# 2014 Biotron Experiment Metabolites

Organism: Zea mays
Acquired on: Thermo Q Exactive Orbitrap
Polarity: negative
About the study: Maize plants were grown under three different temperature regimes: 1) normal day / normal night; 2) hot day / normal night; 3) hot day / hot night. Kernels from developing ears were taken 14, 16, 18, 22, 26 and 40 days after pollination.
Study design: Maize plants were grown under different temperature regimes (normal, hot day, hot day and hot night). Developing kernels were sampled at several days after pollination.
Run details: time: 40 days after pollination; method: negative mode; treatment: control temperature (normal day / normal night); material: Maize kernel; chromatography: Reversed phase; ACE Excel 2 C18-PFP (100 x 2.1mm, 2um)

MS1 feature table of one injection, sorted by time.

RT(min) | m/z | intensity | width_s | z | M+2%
17.03 | 193.0264 | 9.3e4 | 4 | - | -
17.03 | 199.0624 | 8.6e4 | 3 | - | -
17.03 | 194.0343 | 8.4e4 | 3 | - | -
17.03 | 173.0830 | 8.1e4 | 4 | - | -
17.03 | 191.0570 | 8.0e4 | 3 | - | -
17.03 | 163.0387 | 7.7e4 | 4 | - | -
17.03 | 180.9345 | 7.5e4 | 2 | - | -
17.03 | 147.9477 | 7.4e4 | 8 | - | -
17.03 | 213.0528 | 7.2e4 | 2 | - | -
17.03 | 235.0733 | 7.0e4 | 4 | - | -
17.03 | 194.9424 | 7.0e4 | 3 | - | -
17.03 | 201.0529 | 6.9e4 | 1 | - | -
17.03 | 194.9501 | 6.4e4 | 4 | - | -
17.03 | 226.9523 | 6.3e4 | 4 | - | -
17.03 | 236.0688 | 6.3e4 | 1 | - | -
17.03 | 151.9318 | 6.3e4 | 12 | - | -
17.03 | 208.9530 | 6.3e4 | 5 | - | -
17.03 | 199.0497 | 5.6e4 | 2 | - | -
17.03 | 174.9475 | 5.4e4 | 8 | - | -
17.03 | 111.0326 | 5.2e4 | 2 | - | -
17.03 | 191.9499 | 4.8e4 | 6 | - | -
17.03 | 165.0417 | 2.3e5 | 3 | - | -
17.03 | 183.0312 | 1.9e5 | 3 | - | -
17.03 | 96.0086 | 1.6e5 | 7 | - | -
17.03 | 193.0517 | 1.3e5 | 8 | - | -
17.03 | 169.0267 | 1.2e5 | 4 | - | -
17.03 | 182.0594 | 1.2e5 | 10 | - | -
17.03 | 196.0501 | 9.9e4 | 3 | - | -
17.03 | 180.0439 | 9.7e4 | 11 | - | -
17.03 | 162.9478 | 8.5e4 | 7 | - | -
17.03 | 162.0671 | 8.3e4 | 3 | - | -
17.03 | 191.0363 | 8.1e4 | 11 | - | -
17.03 | 179.0234 | 7.6e4 | 7 | - | -
17.03 | 187.9414 | 7.6e4 | 5 | - | -
17.03 | 220.0624 | 7.0e4 | 4 | - | -
17.03 | 163.9682 | 6.6e4 | 5 | - | -
17.03 | 112.0042 | 5.3e4 | 3 | - | -
17.03 | 219.0421 | 5.1e4 | 3 | - | -
17.04 | 97.0403 | 2.3e5 | 5 | - | -
17.04 | 181.0391 | 1.1e5 | 8 | - | -
17.04 | 193.0391 | 1.1e5 | 11 | - | -
17.04 | 126.0211 | 7.0e4 | 4 | - | -
17.04 | 209.0704 | 6.4e4 | 6 | - | -
17.04 | 185.0828 | 5.2e4 | 6 | - | -
17.04 | 76.0060 | 9.7e4 | 18 | - | -
17.04 | 98.0118 | 8.9e4 | 8 | - | -
17.04 | 265.0672 | 6.0e4 | 3 | - | -
17.05 | 164.0339 | 8.4e4 | 4 | - | -
17.05 | 134.9655 | 6.2e4 | 3 | - | -
17.05 | 207.0550 | 5.8e4 | 5 | - | -
17.05 | 116.0127 | 1.8e5 | 9 | - | -
17.05 | 104.0206 | 1.6e5 | 17 | - | -
17.05 | 166.0408 | 1.6e5 | 13 | - | -
17.05 | 168.0563 | 1.1e5 | 9 | - | -
17.05 | 155.0488 | 1.1e5 | 10 | - | -
17.05 | 149.0355 | 1.0e5 | 8 | - | -
17.05 | 181.9423 | 6.6e4 | 5 | - | -
17.05 | 124.9242 | 5.2e4 | 6 | - | -
17.05 | 150.9434 | 4.5e4 | 2 | - | -
17.06 | 106.0283 | 3.0e5 | 14 | - | -
17.06 | 166.9547 | 1.6e5 | 8 | - | -
17.06 | 131.0485 | 1.5e5 | 9 | - | -
17.06 | 120.0522 | 1.4e5 | 6 | - | -
17.06 | 141.0284 | 1.2e5 | 11 | - | -
17.06 | 143.0440 | 1.1e5 | 9 | - | -
17.06 | 122.0314 | 8.2e4 | 5 | - | -
17.06 | 146.0723 | 8.0e4 | 8 | - | -
17.06 | 118.0177 | 8.0e4 | 8 | - | -
17.06 | 112.0063 | 7.9e4 | 3 | - | -
17.06 | 162.9822 | 6.9e4 | 11 | - | -
17.06 | 97.0278 | 6.8e4 | 7 | - | -
17.06 | 188.9505 | 6.2e4 | 4 | - | -
17.06 | 192.0440 | 5.1e4 | 11 | - | -
17.06 | 109.9418 | 2.3e5 | 11 | - | -
17.06 | 128.0380 | 1.4e5 | 7 | - | -
17.06 | 136.9448 | 1.1e5 | 9 | - | -
17.06 | 136.0278 | 8.6e4 | 11 | - | -
17.06 | 130.0534 | 5.7e4 | 5 | - | -
17.06 | 105.0220 | 5.4e4 | 9 | - | -
17.06 | 143.9839 | 5.0e4 | 9 | - | -
17.06 | 173.9760 | 4.1e4 | 5 | - | -
17.07 | 84.0084 | 3.0e5 | 9 | - | -
17.07 | 83.0007 | 7.5e4 | 9 | - | -
17.07 | 203.9363 | 6.7e4 | 4 | - | -
17.07 | 118.9925 | 4.7e4 | 13 | - | -
17.07 | 169.0474 | 4.7e4 | 4 | - | -
17.07 | 128.9285 | 7.6e4 | 8 | - | -
17.07 | 193.0348 | 4.9e4 | 4 | - | -
17.07 | 181.0714 | 4.0e4 | 2 | - | -
17.08 | 126.0221 | 1.1e5 | 3 | - | -
17.08 | 200.9369 | 4.0e4 | 2 | - | -
17.08 | 150.0670 | 4.0e4 | 2 | - | -
17.08 | 123.0563 | 4.1e4 | 4 | - | -
17.09 | 145.9451 | 4.1e4 | 9 | - | -
17.09 | 133.9996 | 3.9e4 | 16 | - | -
17.10 | 131.0254 | 1.4e5 | 6 | - | -
17.10 | 122.9650 | 1.3e5 | 8 | - | -
17.10 | 82.0292 | 1.2e5 | 13 | - | -
17.10 | 112.0150 | 9.6e4 | 8 | - | -
17.10 | 154.9314 | 9.0e4 | 9 | - | -
17.10 | 123.9576 | 5.0e4 | 8 | - | -
17.10 | 99.9489 | 4.1e4 | 6 | - | -
17.10 | 105.0159 | 3.0e4 | 11 | - | -
17.10 | 184.9420 | 1.1e5 | 7 | - | -
17.10 | 111.9374 | 9.1e4 | 9 | - | -
17.10 | 92.0124 | 8.3e4 | 8 | - | -
17.10 | 100.9332 | 5.3e4 | 11 | - | -
17.10 | 129.9363 | 5.3e4 | 8 | - | -
17.10 | 127.9316 | 5.1e4 | 8 | - | -
17.10 | 103.0253 | 4.3e4 | 16 | - | -
17.10 | 123.9603 | 4.3e4 | 7 | - | -
17.10 | 125.9368 | 4.2e4 | 5 | - | -
17.11 | 104.0377 | 2.7e5 | 13 | - | -
17.11 | 80.9743 | 2.1e5 | 8 | - | -
17.11 | 147.0198 | 1.8e5 | 9 | - | -
17.11 | 138.9366 | 1.5e5 | 8 | - | -
17.11 | 93.0453 | 1.2e5 | 12 | - | -
17.11 | 130.0174 | 1.2e5 | 14 | - | -
17.11 | 82.9714 | 8.7e4 | 8 | - | -
17.11 | 91.0063 | 7.4e4 | 8 | - | -
17.11 | 167.9499 | 6.6e4 | 6 | - | -
17.11 | 118.0535 | 5.3e4 | 8 | - | -
17.11 | 180.0565 | 4.8e4 | 7 | - | -
17.11 | 143.0251 | 1.2e5 | 12 | - | -
17.11 | 112.0189 | 5.3e4 | 3 | - | -
17.11 | 160.0343 | 3.7e4 | 2 | - | -
17.11 | 205.0514 | 3.3e4 | 8 | - | -
17.11 | 182.0550 | 3.3e4 | 2 | - | -
17.11 | 218.0466 | 2.9e4 | 3 | - | -
17.12 | 87.0195 | 2.6e5 | 5 | - | -
17.12 | 139.0301 | 1.3e5 | 20 | - | -
17.12 | 152.0252 | 1.2e5 | 21 | - | -
17.12 | 110.0119 | 7.8e4 | 14 | - | -
17.12 | 178.0284 | 7.3e4 | 22 | - | -
17.12 | 100.0055 | 4.5e4 | 6 | - | -
17.12 | 179.9631 | 3.1e4 | 4 | - | -
17.12 | 196.0385 | 3.1e4 | 2 | - | -
17.12 | 97.0040 | 2.8e5 | 22 | - | -
17.12 | 112.0065 | 1.9e5 | 18 | - | -
17.12 | 104.0013 | 1.8e5 | 17 | - | -
17.12 | 152.0128 | 1.2e5 | 19 | - | -
17.12 | 92.0329 | 1.1e5 | 11 | - | -
17.12 | 164.0254 | 1.1e5 | 16 | - | -
17.12 | 137.0144 | 6.6e4 | 19 | - | -
17.12 | 151.0173 | 5.9e4 | 20 | - | -
17.12 | 81.0088 | 3.3e4 | 8 | - | -
17.12 | 165.0332 | 3.1e4 | 11 | - | -
17.13 | 103.0298 | 2.8e5 | 17 | - | -
17.13 | 124.9443 | 2.6e5 | 13 | - | -
17.13 | 126.0098 | 2.6e5 | 22 | - | -
17.13 | 141.0331 | 1.8e5 | 17 | - | -
17.13 | 153.0330 | 1.8e5 | 13 | - | -
17.13 | 115.9441 | 9.8e4 | 14 | - | -
17.13 | 140.9395 | 9.1e4 | 20 | - | -
17.13 | 141.0456 | 8.2e4 | 10 | - | -
17.13 | 130.0045 | 5.4e4 | 18 | - | -
17.13 | 169.0474 | 5.1e4 | 6 | - | -
17.13 | 103.9199 | 4.8e4 | 15 | - | -
17.13 | 150.9602 | 4.5e4 | 7 | - | -
17.13 | 103.0062 | 4.1e4 | 5 | - | -
17.13 | 161.9401 | 3.6e4 | 5 | - | -
17.13 | 181.0717 | 3.6e4 | 10 | - | -
17.13 | 173.0228 | 3.1e4 | 10 | - | -
17.13 | 124.0043 | 2.9e4 | 2 | - | -
17.13 | 119.9419 | 2.6e5 | 9 | - | -
17.13 | 140.0127 | 2.3e5 | 17 | - | -
17.13 | 138.0097 | 1.7e5 | 21 | - | -
17.13 | 166.0282 | 8.6e4 | 16 | - | -
17.13 | 129.0096 | 6.7e4 | 15 | - | -
17.13 | 139.0174 | 5.6e4 | 21 | - | -
17.13 | 81.0452 | 5.6e4 | 13 | - | -
17.13 | 178.0409 | 4.2e4 | 8 | - | -
17.13 | 124.9529 | 3.8e4 | 6 | - | -
17.13 | 135.0563 | 3.3e4 | 7 | - | -
17.14 | 125.9287 | 2.5e5 | 15 | - | -
17.14 | 110.9417 | 1.4e5 | 10 | - | -
17.14 | 134.9529 | 8.4e4 | 7 | - | -
17.14 | 138.9600 | 6.9e4 | 12 | - | -
17.14 | 143.0317 | 4.0e4 | 4 | - | -
17.15 | 135.9369 | 2.0e5 | 11 | - | -
17.15 | 123.9367 | 1.8e5 | 19 | - | -
17.15 | 126.0222 | 1.5e5 | 17 | - | -
17.15 | 127.0302 | 9.9e4 | 21 | - | -
17.15 | 117.9502 | 8.7e4 | 12 | - | -
17.15 | 163.9553 | 6.9e4 | 10 | - | -
17.15 | 157.9186 | 5.4e4 | 18 | - | -
17.15 | 141.9472 | 5.2e4 | 8 | - | -
17.15 | 148.9684 | 4.8e4 | 7 | - | -
17.15 | 109.0167 | 3.7e4 | 3 | - | -
17.15 | 104.0141 | 3.2e4 | 12 | - | -
17.15 | 117.9363 | 3.1e4 | 10 | - | -
17.15 | 99.9254 | 2.1e5 | 20 | - | -
17.15 | 132.9233 | 6.8e4 | 17 | - | -
17.15 | 115.9207 | 5.9e4 | 19 | - | -
17.15 | 120.9423 | 3.6e4 | 6 | - | -
17.15 | 97.0290 | 3.0e4 | 7 | - | -
17.16 | 77.0138 | 1.5e5 | 19 | - | -
17.16 | 141.9235 | 1.5e5 | 18 | - | -
17.16 | 147.9604 | 9.3e4 | 12 | - | -
17.17 | 115.0511 | 1.3e5 | 11 | - | -
17.17 | 147.0071 | 3.0e4 | 9 | - | -
17.18 | 105.0092 | 2.5e5 | 17 | - | -
17.18 | 114.0221 | 4.5e4 | 12 | - | -
17.18 | 149.9397 | 1.8e5 | 15 | - | -
17.18 | 139.9553 | 1.1e5 | 13 | - | -
17.18 | 121.9995 | 8.5e4 | 22 | - | -
17.18 | 125.9527 | 5.7e4 | 16 | - | -
17.18 | 148.9554 | 5.7e4 | 9 | - | -
17.18 | 190.0156 | 5.5e4 | 6 | - | -
17.18 | 173.9367 | 4.7e4 | 3 | - | -
17.18 | 165.9347 | 4.4e4 | 3 | - | -
17.19 | 112.0190 | 5.1e4 | 12 | - | -
17.20 | 109.0167 | 2.8e4 | 1 | - | -
17.21 | 131.0252 | 6.2e4 | 3 | - | -
17.21 | 129.0670 | 3.4e4 | 12 | - | -
17.22 | 131.9390 | 3.1e4 | 10 | - | -
17.25 | 153.0330 | 1.2e5 | 6 | - | -
17.25 | 101.0142 | 1.3e5 | 18 | - | -
17.26 | 131.0253 | 5.7e4 | 4 | - | -
17.27 | 74.0029 | 1.9e5 | 15 | 1 | -
17.27 | 88.0187 | 1.3e5 | 16 | 1 | -
17.27 | 129.0210 | 1.1e5 | 2 | - | -
17.27 | 109.0167 | 3.0e4 | 4 | - | -
17.31 | 131.0253 | 5.2e4 | 5 | - | -
17.31 | 98.0033 | 3.4e4 | 13 | - | -
17.32 | 86.0031 | 3.0e4 | 9 | - | -
17.35 | 153.0329 | 1.0e5 | 3 | - | -
17.36 | 136.0278 | 3.2e4 | 6 | - | -
17.36 | 97.0290 | 3.0e4 | 2 | - | -
17.36 | 120.0312 | 1.4e5 | 9 | - | -
17.36 | 87.0109 | 4.5e4 | 14 | - | -
17.36 | 108.0314 | 3.3e4 | 12 | - | -
17.37 | 135.0425 | 3.6e4 | 5 | - | -
